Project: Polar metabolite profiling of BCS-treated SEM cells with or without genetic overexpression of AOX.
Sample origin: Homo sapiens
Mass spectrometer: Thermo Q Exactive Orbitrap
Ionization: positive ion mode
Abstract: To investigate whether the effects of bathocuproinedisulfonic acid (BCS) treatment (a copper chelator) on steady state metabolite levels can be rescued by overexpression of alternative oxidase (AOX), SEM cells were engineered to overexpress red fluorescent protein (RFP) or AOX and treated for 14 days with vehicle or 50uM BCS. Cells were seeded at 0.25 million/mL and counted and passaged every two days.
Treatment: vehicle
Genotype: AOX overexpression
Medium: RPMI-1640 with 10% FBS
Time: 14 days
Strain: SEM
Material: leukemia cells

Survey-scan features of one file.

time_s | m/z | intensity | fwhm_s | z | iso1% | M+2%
355 | 103.955 | 5.5e4 | 90 | - | - | -
355 | 87.044 | 4.9e4 | 62 | - | - | -
355 | 343.294 | 4.9e4 | 19 | - | - | -
355 | 174.112 | 4.7e4 | 25 | - | - | -
355 | 177.112 | 4.4e4 | 112 | - | - | -
355 | 745.865 | 3.7e4 | 9 | - | - | -
356 | 245.065 | 1.5e5 | 22 | - | - | -
356 | 187.180 | 1.4e5 | 75 | - | - | -
356 | 224.076 | 1.4e5 | 27 | - | - | -
356 | 124.039 | 1.2e5 | 81 | - | - | -
356 | 198.148 | 8.9e4 | 64 | - | - | -
356 | 270.102 | 7.8e4 | 53 | - | - | -
356 | 264.079 | 6.7e4 | 19 | - | - | -
356 | 219.174 | 6.1e4 | 61 | - | - | -
356 | 96.044 | 5.7e4 | 65 | - | - | -
356 | 216.195 | 5.4e4 | 27 | - | - | -
356 | 782.951 | 5.1e4 | 45 | - | - | -
356 | 685.195 | 5.0e4 | 28 | - | - | -
356 | 242.086 | 4.7e4 | 21 | - | - | -
356 | 86.099 | 4.7e4 | 13 | - | - | -
356 | 213.112 | 3.7e4 | 19 | - | - | -
358 | 247.166 | 3.0e5 | 147 | - | - | -
358 | 118.092 | 1.8e5 | 15 | - | - | -
358 | 206.066 | 1.1e5 | 43 | - | - | -
358 | 141.091 | 7.9e4 | 47 | - | - | -
358 | 274.273 | 7.1e4 | 70 | - | - | -
358 | 328.108 | 6.0e4 | 15 | - | - | -
358 | 101.115 | 5.2e4 | 73 | - | - | -
358 | 310.221 | 4.9e4 | 16 | - | - | -
358 | 294.115 | 4.9e4 | 27 | - | - | -
358 | 199.132 | 4.6e4 | 31 | - | - | -
358 | 151.075 | 4.0e4 | 16 | - | - | -
359 | 127.072 | 4.9e5 | 15 | - | - | -
359 | 118.082 | 3.2e5 | 19 | - | - | -
359 | 118.089 | 2.9e5 | 16 | - | - | -
359 | 118.052 | 9.9e4 | 9 | - | - | -
359 | 168.089 | 7.4e4 | 25 | - | - | -
359 | 208.169 | 6.9e4 | 55 | - | - | -
359 | 189.039 | 6.1e4 | 22 | - | - | -
359 | 132.061 | 5.9e4 | 18 | - | - | -
359 | 227.138 | 5.7e4 | 50 | - | - | -
359 | 384.293 | 5.5e4 | 97 | - | - | -
359 | 199.096 | 5.0e4 | 86 | - | - | -
359 | 197.153 | 4.9e4 | 15 | - | - | -
359 | 271.226 | 4.5e4 | 12 | - | - | -
359 | 283.189 | 4.5e4 | 73 | - | - | -
361 | 162.076 | 3.1e5 | 21 | - | - | -
361 | 138.122 | 1.5e5 | 19 | - | - | -
361 | 256.175 | 9.9e4 | 162 | - | - | -
361 | 647.454 | 9.3e4 | 75 | - | - | -
361 | 152.128 | 6.8e4 | 40 | - | - | -
361 | 134.108 | 6.4e4 | 18 | - | - | -
361 | 272.185 | 6.3e4 | 19 | - | - | -
361 | 172.169 | 6.1e4 | 67 | - | - | -
361 | 794.539 | 6.0e4 | 15 | - | - | -
361 | 213.148 | 4.4e4 | 49 | - | - | -
361 | 241.143 | 3.6e4 | 16 | - | - | -
362 | 115.075 | 8.1e4 | 87 | - | - | -
362 | 207.159 | 7.0e4 | 161 | - | - | -
362 | 261.155 | 7.0e4 | 30 | - | - | -
362 | 293.174 | 6.6e4 | 31 | - | - | -
362 | 394.168 | 5.7e4 | 18 | - | - | -
362 | 168.068 | 4.4e4 | 33 | - | - | -
362 | 168.138 | 4.0e4 | 33 | - | - | -
362 | 263.040 | 3.7e4 | 12 | - | - | -
364 | 194.084 | 1.3e5 | 47 | - | - | -
364 | 461.357 | 1.3e5 | 123 | - | - | -
364 | 200.164 | 1.0e5 | 50 | - | - | -
364 | 202.180 | 9.7e4 | 164 | - | - | -
364 | 221.091 | 8.8e4 | 54 | - | - | -
364 | 648.457 | 6.5e4 | 27 | - | - | -
364 | 137.112 | 6.4e4 | 19 | - | - | -
364 | 132.142 | 6.4e4 | 15 | - | - | -
364 | 395.997 | 5.8e4 | 12 | - | - | -
364 | 268.172 | 5.3e4 | 22 | - | - | -
364 | 133.101 | 5.2e4 | 87 | - | - | -
364 | 123.117 | 5.1e4 | 87 | - | - | -
364 | 173.055 | 4.9e4 | 33 | - | - | -
364 | 515.411 | 4.7e4 | 7 | - | - | -
364 | 147.080 | 4.6e4 | 46 | - | - | -
364 | 136.105 | 3.6e4 | 13 | - | - | -
365 | 370.231 | 1.6e5 | 22 | - | - | -
365 | 377.249 | 1.3e5 | 16 | - | - | -
365 | 133.099 | 1.1e5 | 19 | - | - | -
365 | 239.127 | 1.1e5 | 126 | - | - | -
365 | 517.420 | 9.2e4 | 12 | - | - | -
365 | 293.195 | 7.5e4 | 83 | - | - | -
365 | 323.143 | 7.0e4 | 12 | - | - | -
365 | 505.111 | 6.0e4 | 9 | - | - | -
365 | 83.085 | 5.3e4 | 70 | - | - | -
365 | 71.085 | 4.6e4 | 25 | - | - | -
365 | 164.066 | 4.5e4 | 22 | - | - | -
365 | 533.442 | 4.4e4 | 16 | - | - | -
365 | 227.164 | 4.1e4 | 19 | - | - | -
365 | 213.093 | 3.5e4 | 9 | - | - | -
367 | 90.066 | 1.2e5 | 15 | - | - | -
367 | 185.128 | 1.2e5 | 96 | - | - | -
367 | 210.060 | 1.1e5 | 25 | - | - | -
367 | 132.108 | 9.1e4 | 18 | - | - | -
367 | 219.056 | 8.5e4 | 50 | - | - | -
367 | 396.965 | 6.6e4 | 34 | - | - | -
367 | 203.081 | 6.4e4 | 24 | - | - | -
367 | 175.090 | 6.3e4 | 100 | - | - | -
367 | 277.200 | 5.7e4 | 100 | - | - | -
367 | 506.255 | 5.5e4 | 25 | - | - | -
367 | 126.091 | 5.4e4 | 66 | - | - | -
367 | 112.075 | 5.0e4 | 57 | - | - | -
367 | 240.152 | 5.0e4 | 31 | - | - | -
367 | 188.055 | 5.0e4 | 25 | - | - | -
367 | 193.001 | 4.9e4 | 16 | - | - | -
367 | 125.096 | 4.4e4 | 38 | - | - | -
367 | 308.069 | 4.3e4 | 12 | - | - | -
367 | 223.169 | 4.0e4 | 6 | - | - | -
367 | 328.108 | 3.6e4 | 6 | - | - | -
368 | 155.054 | 2.0e5 | 15 | - | - | -
368 | 199.180 | 1.8e5 | 225 | - | - | -
368 | 157.170 | 1.5e5 | 31 | - | - | -
368 | 460.202 | 1.2e5 | 65 | - | - | -
368 | 74.086 | 9.0e4 | 16 | - | - | -
368 | 118.080 | 6.9e4 | 21 | - | - | -
368 | 230.174 | 6.7e4 | 55 | - | - | -
368 | 95.060 | 5.4e4 | 31 | - | - | -
368 | 283.174 | 5.3e4 | 45 | - | - | -
368 | 344.226 | 5.3e4 | 69 | - | - | -
368 | 760.210 | 5.0e4 | 22 | - | - | -
368 | 230.138 | 4.8e4 | 40 | - | - | -
368 | 125.107 | 4.7e4 | 16 | - | - | -
368 | 343.293 | 4.6e4 | 33 | - | - | -
368 | 211.132 | 4.4e4 | 50 | - | - | -
368 | 179.091 | 3.6e4 | 13 | - | - | -
370 | 134.117 | 1.9e5 | 28 | - | - | -
370 | 227.183 | 8.7e4 | 70 | - | - | -
370 | 90.055 | 7.8e4 | 40 | - | - | -
370 | 457.302 | 6.7e4 | 124 | - | - | -
370 | 188.128 | 6.6e4 | 196 | - | - | -
370 | 203.062 | 6.0e4 | 46 | - | - | -
370 | 195.137 | 6.0e4 | 73 | - | - | -
370 | 183.138 | 5.6e4 | 25 | - | - | -
370 | 287.221 | 5.6e4 | 25 | - | - | -
370 | 237.195 | 5.6e4 | 61 | - | - | -
370 | 252.188 | 5.5e4 | 81 | - | - | -
370 | 121.086 | 4.9e4 | 66 | - | - | -
370 | 197.117 | 4.8e4 | 64 | - | - | -
370 | 820.910 | 4.8e4 | 15 | - | - | -
370 | 248.169 | 4.8e4 | 28 | - | - | -
370 | 72.044 | 4.0e4 | 46 | - | - | -
371 | 198.112 | 5.2e4 | 39 | - | - | -
371 | 81.044 | 4.4e4 | 65 | - | - | -
371 | 270.315 | 4.1e4 | 15 | - | - | -
373 | 805.939 | 4.7e4 | 31 | - | - | -
373 | 145.985 | 4.3e4 | 47 | - | - | -
373 | 135.080 | 3.7e4 | 10 | - | - | -
374 | 185.164 | 1.1e5 | 40 | - | - | -
374 | 138.076 | 5.9e4 | 22 | - | - | -
374 | 216.086 | 5.0e4 | 13 | - | - | -
374 | 216.195 | 4.4e4 | 36 | - | - | -
374 | 344.205 | 4.3e4 | 42 | - | - | -
374 | 424.361 | 4.0e4 | 9 | - | - | -
374 | 124.023 | 3.7e4 | 6 | - | - | -
374 | 179.106 | 3.4e4 | 48 | - | - | -
376 | 233.076 | 2.3e5 | 75 | - | - | -
376 | 145.072 | 6.4e4 | 10 | - | - | -
376 | 294.226 | 5.8e4 | 28 | - | - | -
376 | 151.056 | 5.0e4 | 13 | - | - | -
376 | 199.133 | 3.9e4 | 10 | - | - | -
377 | 138.054 | 9.7e4 | 44 | - | - | -
377 | 239.086 | 8.8e4 | 21 | - | - | -
377 | 150.052 | 6.0e4 | 19 | - | - | -
377 | 832.234 | 4.1e4 | 44 | - | - | -
377 | 271.226 | 3.6e4 | 22 | - | - | -
379 | 156.077 | 1.6e5 | 15 | - | - | -
379 | 150.063 | 7.3e4 | 12 | - | - | -
379 | 152.062 | 6.0e4 | 15 | - | - | -
379 | 156.063 | 5.3e4 | 22 | - | - | -
379 | 164.107 | 5.0e4 | 10 | - | - | -
379 | 197.153 | 3.9e4 | 16 | - | - | -
379 | 270.278 | 3.8e4 | 13 | - | - | -
379 | 193.122 | 3.3e4 | 12 | - | - | -
380 | 146.060 | 2.5e5 | 18 | - | - | -
380 | 159.091 | 1.6e5 | 19 | - | - | -
380 | 156.065 | 1.6e5 | 9 | - | - | -
380 | 144.080 | 1.5e5 | 19 | - | - | -
380 | 804.936 | 1.4e5 | 43 | - | - | -
380 | 440.941 | 9.2e4 | 80 | - | - | -
380 | 156.080 | 6.9e4 | 15 | - | - | -
380 | 156.123 | 4.6e4 | 18 | - | - | -
380 | 294.115 | 4.2e4 | 33 | - | - | -
380 | 482.403 | 3.6e4 | 9 | - | - | -
380 | 462.145 | 3.6e4 | 32 | - | - | -
380 | 291.252 | 3.5e4 | 12 | - | - | -
382 | 140.044 | 4.2e5 | 22 | - | - | -
382 | 203.102 | 1.6e5 | 19 | - | - | -
382 | 118.065 | 1.4e5 | 22 | - | - | -
382 | 132.080 | 1.0e5 | 21 | - | - | -
382 | 157.078 | 8.6e4 | 19 | - | - | -
382 | 170.060 | 7.5e4 | 18 | - | - | -
382 | 139.048 | 7.0e4 | 21 | - | - | -
382 | 157.064 | 5.4e4 | 18 | - | - | -
382 | 287.221 | 5.4e4 | 33 | - | - | -
382 | 130.065 | 5.2e4 | 24 | - | - | -
382 | 806.933 | 4.3e4 | 19 | - | - | -
382 | 216.159 | 3.8e4 | 23 | - | - | -
382 | 242.175 | 3.4e4 | 29 | - | - | -
382 | 206.094 | 3.4e4 | 9 | - | - | -
383 | 157.071 | 2.2e5 | 21 | - | - | -
383 | 160.017 | 2.1e5 | 22 | - | - | -
383 | 107.065 | 1.5e5 | 19 | - | - | -
383 | 111.059 | 6.7e4 | 21 | - | - | -
383 | 227.079 | 6.0e4 | 10 | - | - | -
383 | 108.060 | 5.4e4 | 16 | - | - | -
383 | 143.081 | 5.0e4 | 45 | - | - | -
383 | 308.278 | 4.7e4 | 54 | - | - | -
383 | 788.936 | 4.5e4 | 21 | - | - | -
383 | 189.993 | 4.3e4 | 24 | - | - | -
383 | 170.081 | 4.0e4 | 10 | - | - | -
383 | 126.055 | 4.0e4 | 15 | - | - | -
383 | 77.027 | 3.7e4 | 18 | - | - | -
383 | 253.154 | 3.6e4 | 20 | - | - | -
383 | 89.107 | 3.4e4 | 7 | - | - | -
385 | 137.045 | 4.0e5 | 22 | - | - | -
385 | 155.075 | 2.0e5 | 19 | - | - | -
385 | 151.058 | 8.8e4 | 15 | - | - | -
385 | 91.039 | 6.5e4 | 15 | - | - | -
385 | 172.067 | 6.1e4 | 21 | - | - | -
385 | 286.248 | 4.2e4 | 42 | - | - | -
385 | 538.162 | 3.8e4 | 33 | - | - | -
385 | 820.909 | 3.7e4 | 14 | - | - | -
385 | 247.226 | 3.3e4 | 12 | - | - | -
386 | 444.377 | 1.7e5 | 117 | - | - | -
386 | 721.500 | 1.1e5 | 128 | 1 | 52 | -
386 | 186.076 | 9.5e4 | 23 | - | - | -
386 | 394.201 | 4.5e4 | 16 | - | - | -
386 | 216.122 | 4.3e4 | 24 | - | - | -
386 | 295.056 | 3.9e4 | 7 | - | - | -
386 | 215.138 | 3.7e4 | 20 | - | - | -
388 | 772.963 | 1.2e5 | 30 | - | - | -
388 | 202.143 | 4.6e4 | 48 | - | - | -
388 | 159.076 | 4.5e4 | 15 | - | - | -
388 | 258.169 | 4.2e4 | 35 | - | - | -
388 | 125.096 | 3.4e4 | 36 | - | - | -
388 | 89.079 | 3.3e4 | 35 | - | - | -
389 | 222.097 | 1.2e5 | 21 | - | - | -
389 | 441.002 | 3.9e4 | 36 | - | - | -
391 | 204.086 | 1.7e5 | 20 | - | - | -
391 | 214.071 | 4.1e4 | 18 | - | - | -
391 | 305.053 | 4.0e4 | 23 | - | - | -
391 | 71.085 | 3.9e4 | 17 | - | - | -
391 | 174.148 | 3.8e4 | 16 | - | - | -
391 | 225.148 | 3.7e4 | 16 | - | - | -
391 | 367.003 | 3.6e4 | 9 | - | - | -
391 | 246.133 | 3.6e4 | 8 | - | - | -
392 | 462.985 | 5.1e4 | 42 | - | - | -
392 | 388.252 | 3.7e4 | 23 | - | - | -
392 | 773.964 | 3.5e4 | 26 | - | - | -
392 | 254.107 | 3.4e4 | 24 | - | - | -
394 | 282.119 | 9.2e4 | 15 | - | - | -
394 | 424.943 | 5.0e4 | 27 | - | - | -
394 | 648.457 | 3.7e4 | 24 | - | - | -
394 | 227.200 | 3.3e4 | 36 | - | - | -
394 | 179.063 | 3.2e4 | 31 | - | - | -
395 | 360.015 | 6.4e4 | 50 | - | - | -
395 | 202.016 | 6.0e4 | 44 | - | - | -
395 | 178.086 | 4.7e4 | 11 | - | - | -
397 | 482.403 | 3.2e4 | 28 | - | - | -
398 | 408.969 | 1.8e5 | 44 | - | - | -
398 | 118.122 | 1.7e5 | 20 | - | - | -
398 | 170.117 | 1.0e5 | 72 | - | - | -
400 | 359.011 | 3.7e5 | 42 | - | - | -
400 | 304.050 | 2.6e5 | 50 | - | - | -
400 | 248.169 | 3.5e4 | 32 | - | - | -
400 | 232.081 | 3.4e4 | 8 | - | - | -
401 | 178.122 | 4.8e5 | 23 | 1 | 9 | -
401 | 165.087 | 1.3e5 | 11 | - | - | -
401 | 218.174 | 3.7e4 | 8 | - | - | -
403 | 345.085 | 1.4e5 | 33 | 1 | 25 | -
403 | 203.175 | 1.3e5 | 23 | - | - | -
403 | 504.034 | 3.7e4 | 21 | - | - | -
403 | 361.007 | 3.5e4 | 31 | - | - | -
403 | 744.990 | 3.4e4 | 24 | - | - | -
404 | 182.027 | 1.5e5 | 53 | - | - | -
404 | 204.134 | 6.9e4 | 17 | - | - | -
404 | 150.112 | 4.5e4 | 50 | - | - | -
406 | 71.085 | 3.8e4 | 9 | - | - | -
407 | 205.104 | 3.0e5 | 12 | - | - | -
407 | 145.072 | 1.3e5 | 12 | - | - | -
407 | 133.072 | 1.2e5 | 14 | - | - | -
407 | 190.012 | 3.9e4 | 9 | - | - | -
407 | 299.111 | 3.8e4 | 21 | - | - | -
407 | 540.964 | 3.4e4 | 20 | - | - | -
407 | 518.255 | 3.4e4 | 15 | - | - | -
407 | 164.128 | 3.2e4 | 15 | - | - | -
407 | 137.065 | 3.2e4 | 15 | - | - | -
409 | 227.086 | 3.2e5 | 14 | - | - | -
409 | 173.164 | 1.7e5 | 12 | - | - | -
409 | 462.360 | 3.2e4 | 14 | - | - | -
411 | 134.081 | 1.1e5 | 17 | - | - | -
411 | 150.091 | 4.5e4 | 17 | - | - | -
412 | 214.032 | 1.6e5 | 27 | - | - | -
412 | 159.149 | 8.5e4 | 12 | - | - | -
412 | 261.120 | 7.6e4 | 23 | - | - | -
412 | 116.107 | 5.8e4 | 92 | - | - | -
414 | 148.097 | 2.6e5 | 24 | - | - | -
414 | 374.985 | 6.7e4 | 35 | - | - | -
415 | 247.042 | 6.0e4 | 28 | - | - | -
415 | 102.091 | 4.3e4 | 60 | - | - | -
415 | 230.005 | 3.6e4 | 9 | - | - | -
417 | 232.042 | 2.4e5 | 23 | - | - | -
417 | 367.091 | 1.5e5 | 24 | - | - | -
417 | 162.997 | 7.3e4 | 14 | - | - | -
417 | 162.008 | 6.4e4 | 35 | - | - | -
417 | 174.997 | 6.2e4 | 20 | - | - | -
417 | 380.993 | 5.9e4 | 15 | - | - | -
417 | 142.035 | 5.8e4 | 32 | - | - | -
417 | 234.982 | 5.5e4 | 14 | - | - | -
417 | 445.381 | 4.7e4 | 66 | - | - | -
417 | 255.008 | 4.7e4 | 15 | - | - | -
417 | 309.040 | 4.6e4 | 31 | - | - | -
417 | 112.099 | 4.5e4 | 9 | - | - | -
418 | 181.028 | 3.8e5 | 29 | - | - | -
418 | 140.002 | 2.1e5 | 26 | - | - | -
418 | 124.024 | 1.4e5 | 37 | - | - | -
418 | 206.077 | 1.3e5 | 27 | - | - | -
418 | 222.054 | 1.2e5 | 23 | - | - | -
418 | 246.074 | 6.1e4 | 37 | - | - | -
418 | 158.165 | 4.3e4 | 26 | - | - | -
418 | 236.997 | 3.3e4 | 11 | - | - | -
420 | 214.143 | 4.6e5 | 11 | 1 | 10 | -
420 | 185.092 | 1.4e5 | 15 | - | - | -
420 | 159.157 | 1.1e5 | 18 | - | - | -
420 | 132.095 | 8.1e4 | 9 | - | - | -
420 | 177.088 | 7.4e4 | 11 | - | - | -
420 | 183.061 | 5.7e4 | 33 | - | - | -
420 | 199.001 | 3.9e4 | 21 | - | - | -
421 | 203.139 | 5.4e5 | 17 | 1 | 10 | -
421 | 241.079 | 4.6e5 | 9 | - | - | -
421 | 130.086 | 2.2e5 | 27 | - | - | -
421 | 413.139 | 2.1e5 | 9 | - | - | -
421 | 204.043 | 1.7e5 | 17 | - | - | -
421 | 198.087 | 5.6e4 | 9 | - | - | -
421 | 97.076 | 3.6e4 | 17 | - | - | -
423 | 776.958 | 2.8e5 | 9 | 1 | 42 | 27
423 | 280.089 | 2.4e5 | 6 | - | - | -
423 | 227.063 | 2.2e5 | 7 | - | - | -
423 | 211.068 | 2.2e5 | 6 | - | - | -
423 | 250.050 | 1.5e5 | 15 | - | - | -
423 | 267.108 | 1.4e5 | 7 | - | - | -
423 | 433.136 | 1.3e5 | 7 | - | - | -
423 | 144.065 | 1.2e5 | 10 | - | - | -
423 | 552.051 | 1.0e5 | 7 | - | - | -
423 | 141.066 | 9.9e4 | 15 | - | - | -
423 | 119.016 | 9.8e4 | 7 | - | - | -
423 | 371.190 | 9.6e4 | 7 | - | - | -
423 | 202.071 | 9.1e4 | 19 | - | - | -
423 | 168.068 | 8.0e4 | 33 | - | - | -
423 | 429.998 | 7.2e4 | 6 | - | - | -
423 | 792.932 | 6.9e4 | 6 | - | - | -
423 | 601.332 | 6.8e4 | 8 | - | - | -
423 | 167.081 | 6.8e4 | 21 | - | - | -
423 | 253.129 | 6.4e4 | 7 | - | - | -
423 | 201.087 | 6.3e4 | 7 | - | - | -
423 | 184.060 | 6.0e4 | 7 | - | - | -
423 | 227.102 | 6.0e4 | 8 | - | - | -
423 | 166.122 | 5.5e4 | 15 | - | - | -
423 | 263.041 | 5.3e4 | 50 | - | - | -
423 | 196.096 | 5.1e4 | 9 | - | - | -
424 | 168.011 | 3.9e5 | 9 | - | - | -
424 | 754.975 | 3.8e5 | 6 | 1 | 36 | 21
424 | 559.994 | 3.3e5 | 7 | 1 | 29 | 39
424 | 258.107 | 2.6e5 | 9 | - | - | -
424 | 164.091 | 2.5e5 | 11 | - | - | -
424 | 205.118 | 2.2e5 | 9 | - | - | -
424 | 157.060 | 2.2e5 | 7 | - | - | -
424 | 205.081 | 2.0e5 | 7 | - | - | -
424 | 600.073 | 1.9e5 | 9 | 1 | 23 | -
424 | 348.993 | 1.9e5 | 7 | - | - | -
424 | 653.099 | 1.8e5 | 6 | - | - | -
424 | 203.102 | 1.8e5 | 14 | - | - | -
424 | 162.076 | 1.7e5 | 9 | - | - | -
424 | 346.052 | 1.6e5 | 7 | - | - | -
424 | 172.060 | 1.5e5 | 9 | - | - | -
424 | 228.097 | 1.3e5 | 6 | - | - | -
424 | 160.096 | 1.2e5 | 15 | - | - | -
424 | 230.113 | 1.1e5 | 9 | - | - | -
424 | 188.055 | 1.0e5 | 6 | - | - | -
424 | 256.092 | 1.0e5 | 6 | - | - | -
424 | 84.044 | 9.9e4 | 12 | - | - | -
424 | 258.097 | 9.6e4 | 6 | - | - | -
424 | 126.055 | 7.8e4 | 9 | - | - | -
424 | 131.060 | 7.2e4 | 6 | - | - | -
424 | 149.070 | 6.8e4 | 6 | - | - | -
424 | 146.081 | 6.7e4 | 21 | - | - | -
424 | 176.037 | 6.4e4 | 6 | - | - | -
424 | 188.091 | 5.6e4 | 16 | - | - | -
424 | 129.066 | 5.5e4 | 12 | - | - | -
424 | 154.049 | 5.5e4 | 13 | - | - | -
424 | 202.107 | 5.1e4 | 18 | - | - | -
424 | 174.076 | 5.1e4 | 9 | - | - | -
424 | 89.107 | 5.1e4 | 33 | - | - | -
424 | 136.042 | 5.0e4 | 6 | - | - | -
424 | 295.127 | 4.9e4 | 6 | - | - | -
